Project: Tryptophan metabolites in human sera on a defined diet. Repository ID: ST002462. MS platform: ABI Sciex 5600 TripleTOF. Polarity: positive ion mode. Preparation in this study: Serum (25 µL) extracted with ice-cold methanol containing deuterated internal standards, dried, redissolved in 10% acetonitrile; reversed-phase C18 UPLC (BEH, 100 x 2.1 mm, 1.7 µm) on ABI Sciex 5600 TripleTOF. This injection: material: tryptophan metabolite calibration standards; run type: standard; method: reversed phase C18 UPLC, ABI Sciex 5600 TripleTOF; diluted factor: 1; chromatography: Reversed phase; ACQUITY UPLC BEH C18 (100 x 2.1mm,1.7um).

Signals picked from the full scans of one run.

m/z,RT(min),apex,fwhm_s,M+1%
196.934,0.96,2.7e2,16,-
59.053,1.00,4.3e2,18,-
225.283,1.00,4.3e2,18,-
115.974,1.11,7.0e2,48,-
217.885,1.11,3.5e2,14,-
246.891,1.11,3.1e2,41,-
140.084,1.11,2.8e2,14,-
313.182,1.11,2.8e2,18,-
101.949,1.11,2.5e2,9,-
126.983,1.15,9.9e2,18,-
172.996,1.15,3.4e2,18,-
79.027,1.19,4.4e4,7,9
64.002,1.19,8.3e3,7,-
61.015,1.19,2.5e3,9,-
134.969,1.19,1.2e3,7,-
62.994,1.19,1.1e3,7,-
135.959,1.19,3.8e2,60,-
195.971,1.23,4.2e3,9,-
223.969,1.23,2.8e3,9,-
178.965,1.23,2.6e3,7,-
133.961,1.23,1.1e3,9,-
167.971,1.23,1.1e3,9,-
78.784,1.23,8.6e2,7,-
340.912,1.23,7.2e2,7,-
101.012,1.23,7.2e2,9,-
180.965,1.23,6.7e2,9,-
161.960,1.23,5.5e2,7,-
193.975,1.23,5.2e2,9,-
149.959,1.23,5.1e2,9,-
122.109,1.23,2.8e2,16,-
162.990,1.27,6.6e2,12,-
163.976,1.27,3.0e2,16,-
212.905,1.27,2.6e2,23,-
303.920,1.42,2.5e2,14,-
209.965,1.61,2.9e2,18,-
73.950,1.65,4.2e2,113,-
355.115,1.65,3.6e2,85,-
352.357,1.69,2.7e3,18,38
145.945,1.69,2.0e3,23,-
99.977,1.69,1.4e3,16,-
186.977,1.69,1.1e3,23,-
157.983,1.69,1.0e3,23,-
371.148,1.69,8.6e2,23,-
123.066,1.69,8.4e2,16,-
225.283,1.69,6.5e2,16,-
391.336,1.69,5.6e2,11,-
128.982,1.69,5.1e2,30,-
145.065,1.69,4.2e2,9,-
118.950,1.69,4.0e2,16,-
241.913,1.69,4.0e2,11,-
158.098,1.69,3.7e2,18,-
313.184,1.69,3.7e2,7,-
127.052,1.69,3.6e2,18,-
98.992,1.69,3.4e2,9,-
351.347,1.69,3.2e2,18,-
158.133,1.69,3.1e2,18,-
179.004,1.69,3.0e2,57,-
163.093,1.69,2.8e2,11,-
187.002,1.69,2.7e2,16,-
163.957,1.69,2.7e2,18,-
96.052,1.69,2.7e2,14,-
139.977,1.69,2.6e2,14,-
140.084,1.69,2.5e2,18,-
223.933,1.84,2.7e2,14,-
59.053,1.88,3.7e2,16,-
53.016,1.88,3.7e2,12,-
158.978,1.92,5.8e3,12,13
117.946,1.92,2.5e3,57,-
141.973,1.92,1.5e3,51,-
143.973,1.92,1.5e3,57,-
97.975,1.92,1.3e3,57,-
195.934,1.92,1.1e3,57,-
217.885,1.92,8.0e2,9,-
127.051,1.92,7.6e2,9,-
225.986,1.92,7.4e2,9,-
140.107,1.92,6.8e2,9,-
465.506,1.92,6.7e2,9,-
167.934,1.92,6.5e2,12,-
129.082,1.92,6.3e2,37,-
225.284,1.92,6.2e2,18,-
155.099,1.92,5.7e2,9,-
191.955,1.92,5.6e2,9,-
303.920,1.92,5.6e2,12,-
145.968,1.92,5.3e2,57,-
234.011,1.92,5.2e2,9,-
149.108,1.92,5.2e2,12,-
384.350,1.92,4.8e2,16,-
146.948,1.92,4.4e2,9,-
171.015,1.92,4.2e2,12,-
372.148,1.92,4.1e2,18,-
335.166,1.92,3.5e2,16,-
100.940,1.92,3.3e2,9,-
140.002,1.92,3.3e2,16,-
115.950,1.92,3.2e2,14,-
147.128,1.92,3.1e2,9,-
143.048,1.92,3.1e2,9,-
206.048,1.92,3.1e2,16,-
102.963,1.92,3.0e2,14,-
358.245,1.92,3.0e2,21,-
392.340,1.92,3.0e2,12,-
81.076,1.92,2.9e2,12,-
218.892,1.92,2.8e2,23,-
158.098,1.92,2.7e2,14,-
184.119,1.92,2.6e2,25,-
131.999,1.92,2.6e2,46,-
103.968,1.92,2.5e2,12,-
371.363,2.03,2.9e2,16,-
189.980,2.03,2.8e2,21,-
145.063,2.19,3.0e2,18,-
353.361,2.23,1.0e3,14,31
371.148,2.23,7.1e2,44,-
303.921,2.23,4.8e2,14,-
55.012,2.26,2.7e2,34,-
258.917,2.30,5.5e2,57,-
391.330,2.30,4.3e2,11,-
205.109,2.30,3.4e2,69,-
141.003,2.46,7.3e2,34,-
275.922,2.46,4.9e2,30,-
123.066,2.46,4.7e2,46,-
118.949,2.46,2.5e2,30,-
130.979,2.49,4.3e3,60,-
112.966,2.49,3.5e3,37,-
89.947,2.49,2.3e3,83,-
162.014,2.49,5.8e2,30,-
156.982,2.49,5.6e2,51,-
55.010,2.49,3.1e2,16,-
110.971,2.49,2.8e2,44,-
313.184,2.49,2.6e2,23,-
279.127,2.49,2.6e2,37,-
217.184,2.53,4.0e2,18,-
373.147,2.53,3.2e2,18,-
138.996,2.53,2.8e2,14,-
207.972,2.53,2.5e2,18,-
217.130,2.69,5.3e2,21,-
465.506,2.99,2.9e2,21,-
275.923,3.03,2.6e2,37,-
175.996,3.07,6.1e2,25,-
217.130,3.07,4.8e2,48,-
353.362,3.30,7.3e2,25,-
352.357,3.41,1.9e3,25,-
275.922,3.57,3.3e2,39,-
372.148,3.61,2.7e2,30,-
96.969,3.84,6.5e3,39,-
69.999,3.84,3.3e2,41,-
55.012,3.84,2.9e2,18,-
84.004,3.84,2.5e2,18,-
142.980,3.87,3.6e2,21,-
129.081,3.87,3.3e2,16,-
129.983,3.87,2.9e2,39,-
358.246,3.87,2.7e2,16,-
239.117,3.87,2.6e2,14,-
181.952,3.87,2.6e2,23,-
187.978,3.87,2.6e2,12,-
265.900,3.87,2.5e2,18,-
352.357,3.95,1.6e3,18,-
128.963,3.95,9.8e2,39,-
391.335,3.95,6.3e2,9,-
217.131,3.95,5.7e2,16,-
117.970,3.95,4.4e2,37,-
241.280,3.95,4.2e2,11,-
243.913,3.95,4.1e2,16,-
205.110,3.95,3.3e2,9,-
335.169,3.95,3.2e2,16,-
271.295,3.95,3.1e2,14,-
279.127,3.95,3.1e2,57,-
124.052,3.95,3.1e2,9,-
85.948,3.95,2.9e2,16,-
220.206,3.95,2.8e2,28,-
199.123,3.95,2.8e2,18,-
122.975,3.95,2.8e2,18,-
465.505,3.95,2.7e2,11,-
129.066,3.95,2.6e2,21,-
313.182,3.95,2.6e2,23,-
101.949,3.95,2.6e2,39,-
341.135,3.95,2.5e2,25,-
114.101,3.99,2.6e2,18,-
305.194,4.26,2.7e2,11,-
97.974,4.37,1.1e3,18,-
161.030,4.37,4.3e2,14,-
167.935,4.37,4.0e2,18,-
392.336,4.37,3.3e2,9,-
173.099,4.37,2.9e2,18,-
358.247,4.37,2.8e2,18,-
352.356,4.41,7.7e2,23,-
190.954,4.41,5.4e2,28,-
84.004,4.41,2.6e2,14,-
61.043,4.41,2.6e2,16,-
353.361,4.45,5.2e2,18,-
205.110,4.45,4.5e2,14,-
372.146,4.45,4.0e2,16,-
465.505,4.45,3.4e2,11,-
279.193,4.45,3.2e2,14,-
246.891,4.45,2.5e2,23,-
69.999,4.49,3.6e2,16,-
159.979,4.95,6.4e2,9,-
171.118,4.95,6.0e2,18,-
258.917,4.95,4.6e2,9,-
225.984,4.95,2.9e2,16,-
217.027,4.95,2.7e2,11,-
137.074,4.95,2.5e2,14,-
215.150,5.14,2.9e2,25,-
195.103,5.18,5.9e3,7,20
194.097,5.22,3.7e2,9,-
69.999,5.37,4.7e2,16,-
84.004,5.37,2.8e2,18,-
143.974,5.41,7.7e2,18,-
236.966,5.41,6.8e2,14,-
391.335,5.41,6.0e2,9,-
243.912,5.41,4.2e2,14,-
218.893,5.41,3.9e2,14,-
129.081,5.41,3.3e2,14,-
258.917,5.41,3.2e2,11,-
383.345,5.41,3.0e2,14,-
171.097,5.41,2.7e2,16,-
127.051,5.45,2.5e2,18,-
117.970,5.48,5.5e2,18,-
341.138,5.48,3.5e2,21,-
97.963,5.48,3.3e2,11,-
217.028,5.48,3.0e2,12,-
220.137,5.68,2.5e2,39,-
371.151,5.71,3.7e2,34,-
113.974,5.75,1.1e3,16,-
136.075,5.75,6.4e2,34,-
149.038,5.75,5.2e2,34,-
130.063,5.75,4.4e2,37,-
140.107,5.75,3.8e2,18,-
275.923,5.75,3.7e2,37,-
199.127,5.75,3.2e2,14,-
131.980,5.75,3.0e2,39,-
110.971,5.75,2.9e2,37,-
124.052,5.75,2.9e2,9,-
224.097,5.75,2.9e2,18,-
218.133,5.75,2.8e2,11,-
111.972,5.75,2.6e2,39,-
167.935,5.79,2.9e2,37,-
241.281,5.83,3.5e2,39,-
215.148,5.83,2.6e2,9,-
352.357,5.94,1.0e3,39,-
84.004,5.94,3.2e2,39,-
208.967,5.98,6.2e2,39,-
161.029,5.98,5.3e2,21,-
196.909,5.98,4.5e2,14,-
142.980,5.98,3.8e2,39,-
234.009,5.98,3.5e2,28,-
155.099,5.98,3.1e2,28,-
205.109,5.98,3.1e2,39,-
181.951,5.98,2.8e2,18,-
225.985,5.98,2.7e2,37,-
217.130,6.06,6.1e2,23,-
217.885,6.06,4.3e2,32,-
145.969,6.06,4.0e2,16,-
90.514,6.06,3.4e2,14,-
107.960,6.06,3.0e2,18,-
68.017,6.10,1.3e3,21,-
55.938,6.10,6.7e2,21,-
69.999,6.10,4.3e2,39,-
53.017,6.10,3.9e2,39,-
55.012,6.10,3.6e2,18,-
141.002,6.14,1.5e3,9,-
186.242,6.14,1.4e3,7,-
159.980,6.14,1.2e3,9,-
126.977,6.14,1.1e3,37,-
186.976,6.14,1.1e3,34,-
236.196,6.14,8.9e2,12,-
100.965,6.14,8.7e2,18,-
128.983,6.14,7.4e2,14,-
279.127,6.14,7.2e2,14,-
101.974,6.14,6.6e2,11,-
80.056,6.14,6.6e2,23,10
262.890,6.14,5.9e2,9,-
391.332,6.14,5.7e2,25,-
158.169,6.14,5.5e2,14,-
300.181,6.14,5.0e2,14,-
219.200,6.14,4.3e2,9,-
131.998,6.14,4.2e2,12,-
353.361,6.14,4.1e2,34,-
140.002,6.14,3.9e2,21,-
135.958,6.14,3.4e2,37,-
133.043,6.14,3.3e2,12,-
101.949,6.14,3.3e2,16,-
218.891,6.14,3.2e2,12,-
94.073,6.14,2.8e2,16,-
114.102,6.14,2.7e2,30,-
144.117,6.14,2.6e2,16,-
97.965,6.21,3.8e2,14,-
239.117,6.37,4.4e2,16,-
218.048,6.37,2.7e2,39,-
186.078,6.67,1.1e3,9,10
236.194,6.67,8.8e2,9,13
159.980,6.67,6.6e2,14,-
371.150,6.67,5.8e2,11,-
243.913,6.67,5.2e2,11,-
353.362,6.67,4.7e2,11,-
391.333,6.67,4.6e2,11,-
279.126,6.67,4.3e2,11,-
110.970,6.67,4.3e2,9,-
130.063,6.67,4.2e2,9,-
275.922,6.67,4.1e2,28,-
131.980,6.67,3.6e2,9,-
171.016,6.67,3.4e2,14,-
116.938,6.67,3.2e2,11,-
115.951,6.67,3.2e2,11,-
90.514,6.67,3.1e2,14,-
135.958,6.67,2.9e2,11,-
140.082,6.67,2.9e2,11,-
220.207,6.67,2.8e2,14,-
203.076,6.67,2.7e2,11,-
215.148,6.67,2.7e2,7,-
144.117,6.67,2.6e2,9,-
153.105,6.67,2.6e2,14,-
179.127,6.67,2.6e2,16,-
139.125,6.67,2.5e2,14,-
358.248,6.67,2.5e2,18,-
109.111,6.71,9.5e2,9,-
167.123,6.71,2.9e2,9,-
273.200,6.98,1.1e3,9,20
190.953,6.98,6.9e2,9,-
136.075,6.98,5.5e2,39,-
335.167,6.98,5.3e2,11,27
341.137,6.98,4.2e2,14,-
353.362,6.98,4.1e2,25,-
262.887,6.98,3.8e2,16,-
251.214,6.98,3.7e2,16,-
241.280,6.98,3.4e2,28,12
167.935,6.98,3.4e2,28,-
229.167,6.98,3.0e2,23,-
313.183,6.98,2.9e2,14,-
140.107,6.98,2.9e2,28,-
241.914,6.98,2.6e2,14,-
187.079,6.98,2.5e2,14,-
225.985,6.98,2.5e2,48,-
61.044,7.02,2.8e2,25,-
149.060,7.09,1.2e3,7,-
199.117,7.13,4.8e2,28,-
303.921,7.13,4.7e2,12,-
234.119,7.13,2.6e2,16,-
212.906,7.13,2.5e2,23,-
140.001,7.13,2.5e2,14,-
352.356,7.21,1.4e3,25,-
141.973,7.21,9.7e2,28,-
300.182,7.21,6.6e2,18,-
236.967,7.21,5.9e2,18,-
142.980,7.21,5.1e2,28,-
358.248,7.21,4.1e2,14,-
313.183,7.21,3.6e2,21,-
155.018,7.21,3.5e2,14,-
371.362,7.21,3.3e2,23,-
220.138,7.21,3.1e2,14,-
205.109,7.21,3.0e2,25,-
132.976,7.21,3.0e2,9,-
101.949,7.21,2.9e2,30,-
172.996,7.21,2.9e2,69,-
181.952,7.21,2.9e2,11,-
158.171,7.21,2.6e2,11,-
185.136,7.32,1.3e3,14,-
55.012,7.40,3.3e2,44,-
300.179,7.44,7.6e2,21,-
371.151,7.44,3.0e2,16,-
301.182,7.44,2.9e2,18,-
114.982,7.48,7.4e2,46,-
69.999,7.48,5.0e2,41,-
84.004,7.48,3.7e2,41,-
257.168,7.63,3.6e2,14,-
97.970,8.05,9.6e2,39,-
233.106,8.05,5.9e2,11,-
262.888,8.05,3.1e2,28,-
352.357,8.09,8.6e2,30,-
143.973,8.09,7.0e2,46,-
69.999,8.09,5.1e2,48,-
141.002,8.09,4.8e2,51,-
341.141,8.09,4.6e2,14,-
300.179,8.09,3.9e2,9,32
171.167,8.09,3.7e2,14,-
171.016,8.09,3.6e2,12,-
353.361,8.09,3.6e2,18,-
234.009,8.09,3.2e2,12,-
107.960,8.09,3.0e2,28,-
118.974,8.09,2.8e2,11,-
155.096,8.17,2.8e2,14,-
123.067,8.17,2.7e2,51,-
61.044,8.20,2.8e2,44,-
115.974,8.24,1.3e3,53,-
90.515,8.24,4.0e2,46,-
108.090,8.24,3.4e2,41,-
371.149,8.24,3.2e2,37,-
172.010,8.24,2.9e2,25,-
94.974,8.32,4.4e2,53,-
213.134,8.32,3.6e2,21,-
172.996,8.32,2.8e2,57,-
103.965,8.32,2.7e2,44,-
138.001,8.32,2.6e2,48,-
181.951,8.32,2.5e2,25,-
97.963,8.36,3.2e2,21,-
171.119,8.40,3.6e2,23,-
140.083,8.40,3.3e2,41,-
104.017,8.40,2.7e2,28,-
118.097,8.47,4.0e2,46,-
145.968,8.47,3.7e2,34,-
161.029,8.47,3.5e2,25,-
101.973,8.47,3.0e2,44,-
